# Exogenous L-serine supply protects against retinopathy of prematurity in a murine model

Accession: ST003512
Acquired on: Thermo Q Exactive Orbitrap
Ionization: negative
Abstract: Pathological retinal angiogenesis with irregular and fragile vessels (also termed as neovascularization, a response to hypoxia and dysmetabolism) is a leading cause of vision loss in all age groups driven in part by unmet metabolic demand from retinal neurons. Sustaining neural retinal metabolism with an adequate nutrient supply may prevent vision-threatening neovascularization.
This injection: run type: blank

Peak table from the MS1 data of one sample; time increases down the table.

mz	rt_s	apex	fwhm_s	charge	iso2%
119.039	323	1.2e4	48	-	-
214.832	323	1.1e4	19	-	-
410.161	324	1.1e4	12	-	-
243.898	324	1.1e4	10	-	-
238.057	324	1.1e4	15	-	-
162.939	326	1.1e4	14	-	-
204.051	326	1.0e4	15	-	-
235.974	326	1.0e4	12	-	-
265.120	326	8.8e3	27	-	-
226.057	326	8.4e3	12	-	-
85.003	326	8.0e3	7	-	-
236.078	327	2.0e4	10	-	-
279.084	327	1.7e4	15	-	-
228.099	327	1.5e4	42	-	-
134.007	327	1.4e4	23	-	-
211.081	327	1.4e4	8	-	-
256.068	327	1.3e4	19	-	-
293.100	327	1.3e4	19	-	-
240.073	327	1.3e4	16	-	-
150.049	327	1.2e4	18	-	-
280.131	327	1.2e4	37	-	-
194.973	327	1.2e4	14	-	-
270.083	327	1.1e4	10	-	-
143.047	327	1.1e4	9	-	-
86.032	327	1.1e4	14	-	-
161.054	327	1.0e4	8	-	-
152.918	328	2.6e4	17	-	-
396.145	328	1.4e4	12	-	-
73.028	328	1.0e4	14	-	-
185.065	328	8.1e3	13	-	-
283.349	328	6.3e3	18	-	-
161.912	330	1.5e4	10	-	-
91.013	330	1.0e4	27	-	-
135.988	331	2.6e4	15	-	-
231.942	331	2.1e4	14	-	-
222.062	331	2.0e4	16	-	-
277.001	331	1.3e4	17	-	-
186.085	331	9.6e3	23	-	-
101.005	331	8.1e3	13	-	-
258.099	331	7.7e3	12	-	-
208.926	332	3.0e4	11	-	-
339.926	332	1.9e4	16	-	-
99.001	332	1.4e4	9	-	-
210.924	332	1.1e4	11	-	-
252.073	332	1.0e4	12	-	-
265.887	334	1.3e4	12	-	-
163.098	334	9.7e3	15	-	-
104.016	335	1.7e4	17	-	-
314.930	335	1.0e4	9	-	-
145.014	335	8.5e3	22	-	-
145.082	335	6.2e3	9	-	-
87.008	338	1.1e4	13	-	-
188.020	338	8.4e3	18	-	-
276.099	339	1.3e4	16	-	-
294.110	339	1.2e4	53	-	-
281.115	339	1.2e4	76	-	-
238.109	339	1.1e4	12	-	-
83.043	339	9.6e3	7	-	-
248.114	339	8.5e3	16	-	-
178.097	340	1.2e4	74	-	-
271.094	342	9.9e3	5	-	-
256.119	342	9.8e3	28	-	-
217.835	342	9.7e3	12	-	-
120.032	342	9.7e3	16	-	-
826.320	342	8.8e3	8	-	-
87.044	343	2.6e4	24	-	-
171.138	343	1.2e4	51	-	-
221.797	343	1.1e4	25	-	-
245.078	343	1.0e4	12	-	-
97.003	343	9.7e3	23	-	-
116.958	343	9.0e3	39	-	-
107.055	344	3.8e4	14	-	-
107.015	344	3.7e4	7	-	-
121.003	344	1.5e4	48	-	-
143.081	344	1.0e4	40	-	-
126.066	344	9.4e3	13	-	-
206.103	344	9.1e3	14	-	-
353.215	344	6.1e3	16	-	-
273.110	346	1.2e4	56	-	-
132.030	346	9.9e3	12	-	-
186.085	346	7.5e3	20	-	-
171.030	346	7.0e3	13	-	-
156.030	347	1.0e4	9	-	-
158.058	347	9.4e3	8	-	-
238.072	347	7.8e3	28	-	-
204.999	348	3.2e4	361	-	-
103.039	348	1.7e4	47	-	-
124.006	348	1.1e4	17	-	-
143.047	348	9.4e3	9	-	-
84.456	350	1.4e4	12	-	-
83.010	350	1.2e4	77	-	-
263.104	350	1.2e4	34	-	-
276.099	350	1.0e4	8	-	-
213.096	350	9.4e3	12	-	-
573.816	350	8.6e3	7	-	-
107.060	354	1.1e4	9	-	-
216.921	354	9.4e3	20	-	-
91.045	354	9.1e3	65	-	-
162.041	355	1.2e4	45	-	-
195.087	355	1.1e4	33	-	-
